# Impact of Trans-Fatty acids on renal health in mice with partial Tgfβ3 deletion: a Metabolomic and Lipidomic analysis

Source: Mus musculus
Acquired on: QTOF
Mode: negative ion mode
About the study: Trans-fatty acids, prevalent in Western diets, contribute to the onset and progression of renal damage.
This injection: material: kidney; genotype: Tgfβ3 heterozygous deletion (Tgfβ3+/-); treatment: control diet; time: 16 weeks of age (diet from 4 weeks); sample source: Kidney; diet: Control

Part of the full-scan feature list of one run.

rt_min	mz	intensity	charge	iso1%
14.42	909.446	5.7e3	-	-
14.43	778.563	5.7e5	1	42
14.45	909.551	7.9e4	1	51
14.47	846.548	2.4e4	1	45
14.48	861.551	3.7e4	1	50
14.50	853.579	3.9e4	-	-
14.57	829.579	3.9e4	-	-
14.58	885.553	6.1e5	1	54
14.60	953.536	1.6e4	1	52
14.60	985.472	5.1e3	1	58
14.62	828.576	8.8e4	-	-
14.62	914.534	4.7e3	-	-
14.65	830.581	1.1e4	-	-
14.67	896.561	5.0e3	1	52
14.68	814.501	1.2e4	1	61
14.70	746.515	2.1e5	1	62
14.72	892.441	4.9e3	1	52
14.72	882.487	4.2e3	1	53
14.73	864.573	4.4e3	1	52
14.75	752.523	1.9e4	1	48
14.78	760.513	7.8e3	1	50
14.80	816.574	4.9e3	1	53
14.82	698.513	1.5e4	1	42
14.83	840.578	6.0e3	1	47
14.85	858.490	4.4e3	1	53
14.85	867.435	4.3e3	-	-
14.87	722.515	2.9e5	1	40
14.87	790.507	1.5e4	1	49
14.87	868.441	5.9e3	1	47
14.88	810.564	1.5e4	1	53
14.90	717.527	1.3e4	-	-
14.95	716.524	3.1e4	-	-
14.98	836.584	4.7e5	1	48
14.98	776.558	5.7e3	1	50
15.02	904.568	2.2e4	1	51
15.02	872.563	1.5e4	1	49
15.02	982.516	4.9e3	-	-
15.02	972.554	4.5e3	1	60
15.05	804.578	3.2e5	1	42
15.13	788.579	1.2e4	1	44
15.17	856.515	4.6e3	1	68
15.18	840.516	1.1e4	1	56
15.20	772.530	1.8e5	1	55
15.22	918.459	4.9e3	1	46
15.22	610.542	4.9e3	1	52
15.25	887.566	7.5e4	1	47
15.28	786.529	3.2e4	1	45
15.30	832.511	2.0e4	1	51
15.32	810.532	4.1e5	1	44
15.32	812.575	3.3e4	1	38
15.32	860.584	1.2e4	1	51
15.32	225.026	4.4e3	-	-
15.33	910.454	6.1e3	-	-
15.33	955.452	5.7e3	-	-
15.33	900.506	5.4e3	1	55
15.35	725.531	5.7e3	1	32
15.37	748.529	7.5e4	1	44
15.38	816.516	5.1e3	1	62
15.40	224.029	7.0e3	-	-
15.42	926.512	4.6e3	1	51
15.43	790.541	2.1e5	1	47
15.43	858.525	1.4e4	1	49
15.43	936.467	6.0e3	1	43
15.45	862.596	3.6e4	1	50
15.48	760.526	6.4e3	-	-
15.50	742.540	1.1e5	1	42
15.50	911.563	4.2e3	1	66
15.57	980.455	5.7e3	-	-
15.60	766.542	1.3e6	1	47
15.60	834.528	7.2e4	1	43
15.60	896.496	5.2e3	1	90
15.62	912.467	2.3e4	1	42
15.62	911.461	1.6e4	-	-
15.62	902.514	1.4e4	1	48
15.63	239.060	9.0e3	-	-
15.65	223.028	3.1e4	-	-
15.73	736.531	5.4e3	1	55
15.78	830.593	1.4e5	1	48
15.80	765.584	8.0e3	-	-
15.83	854.594	2.0e5	1	48
15.83	898.578	8.2e3	1	55
15.85	764.581	1.9e4	-	-
15.87	922.578	1.2e4	-	-
15.88	886.606	1.2e4	-	-
15.90	887.592	6.4e3	-	-
15.93	700.529	3.7e4	1	41
15.93	91.022	5.4e3	-	-
15.97	923.581	6.1e3	-	-
16.00	162.983	1.1e4	-	-
16.02	206.973	1.4e4	-	-
16.02	134.988	4.8e3	-	-
16.02	178.978	4.6e3	-	-
16.02	794.565	4.5e3	-	-
16.03	853.643	4.7e3	-	-
16.05	136.984	7.3e3	-	-
16.07	816.656	9.0e3	1	50
16.07	862.660	7.7e3	1	53
16.07	813.549	5.6e3	1	32
16.08	180.974	7.0e3	-	-
16.08	976.131	4.4e3	1	88
16.17	1005.052	7.7e3	2	103
16.20	804.629	1.5e4	-	-
16.20	753.474	1.2e4	1	45
16.20	946.585	5.2e3	1	57
16.22	878.602	1.1e5	1	47
16.25	803.628	3.0e4	-	-
16.25	772.398	6.8e3	1	46
16.25	782.426	4.7e3	1	52
16.25	805.631	4.6e3	-	-
16.27	727.475	5.2e3	-	-
16.38	792.556	2.2e4	1	52
16.38	842.531	1.5e4	1	54
16.38	791.599	1.4e4	-	-
16.40	774.546	2.1e5	1	46
16.40	920.472	5.2e3	1	50
16.40	919.468	4.5e3	-	-
16.42	806.591	3.4e4	1	47
16.43	790.596	3.2e4	-	-
16.43	910.518	4.8e3	1	48
16.47	780.556	1.2e4	1	45
16.47	904.615	4.6e3	1	53
16.48	788.546	4.3e4	1	43
16.50	737.557	1.0e4	-	-
16.53	858.601	4.3e3	-	-
16.55	726.544	1.5e4	1	47
16.57	895.467	4.6e3	-	-
16.58	750.546	2.4e5	1	43
16.58	818.532	1.8e4	1	47
16.58	874.597	4.9e3	-	-
16.60	744.555	2.2e4	1	46
16.60	896.473	5.3e3	1	50
16.60	886.521	5.2e3	1	54
16.62	738.560	5.0e3	-	-
16.63	857.609	1.2e4	-	-
16.68	862.604	1.5e4	1	50
16.75	779.489	1.3e4	1	45
16.75	753.558	5.4e3	-	-
16.77	753.490	6.0e3	1	52
16.78	788.385	5.0e3	1	48
16.80	798.413	8.7e3	1	52
16.80	808.442	5.8e3	1	59
16.82	1032.719	5.2e3	1	66
16.83	839.573	5.1e3	-	-
16.87	794.570	1.8e4	1	46
16.90	638.573	7.3e3	1	52
16.92	864.611	1.4e4	-	-
16.93	888.622	7.2e3	-	-
16.95	829.645	4.8e4	1	56
16.95	897.631	4.9e3	1	55
16.97	904.617	5.6e3	1	47
16.98	865.615	7.2e3	1	34
17.00	832.608	7.7e4	1	46
17.07	900.594	6.0e3	1	53
17.08	849.669	7.4e3	-	-
17.12	892.619	4.1e4	1	48
17.15	118.993	4.6e3	-	-
17.20	923.646	5.1e3	-	-
17.20	817.642	4.3e3	1	55
17.22	1016.725	2.6e4	1	57
17.22	755.489	9.8e3	-	-
17.25	828.656	6.8e3	-	-
17.27	855.660	5.6e4	1	51
17.27	774.414	7.6e3	1	50
17.27	729.490	4.9e3	1	41
17.27	764.385	4.4e3	1	50
17.28	756.492	4.4e3	1	32
17.28	784.443	4.2e3	1	47
17.42	888.624	4.8e4	1	50
17.48	875.685	6.1e3	1	56
17.53	876.623	4.8e3	1	56
17.55	664.589	3.3e4	1	45
17.55	763.505	7.8e3	1	52
17.57	373.954	5.2e3	1	27
17.60	728.559	8.6e3	1	44
17.60	890.691	4.3e3	1	62
17.67	848.429	4.9e3	1	47
17.67	829.504	4.8e3	1	55
17.70	858.623	7.8e3	1	48
17.70	882.621	5.7e3	1	51
17.73	844.671	5.4e3	-	-
17.73	779.574	4.7e3	-	-
17.73	790.401	4.6e3	1	56
17.75	781.504	1.1e4	1	46
17.75	800.428	7.4e3	1	44
17.77	755.505	4.2e3	1	43
17.78	843.659	9.7e3	-	-
17.80	690.605	4.3e4	1	46
17.82	789.523	9.8e3	1	50
17.83	824.429	1.1e4	1	49
17.83	779.503	1.1e4	1	52
17.83	810.455	6.1e3	1	47
17.83	814.400	5.5e3	1	51
17.85	805.504	1.6e4	1	49
17.85	834.458	1.1e4	1	47
17.85	820.479	4.5e3	1	48
17.86	854.672	7.9e3	-	-
17.91	900.649	5.9e3	1	33
17.93	99.926	9.1e3	-	-
17.96	831.661	1.3e5	1	48
17.96	899.646	1.2e4	-	-
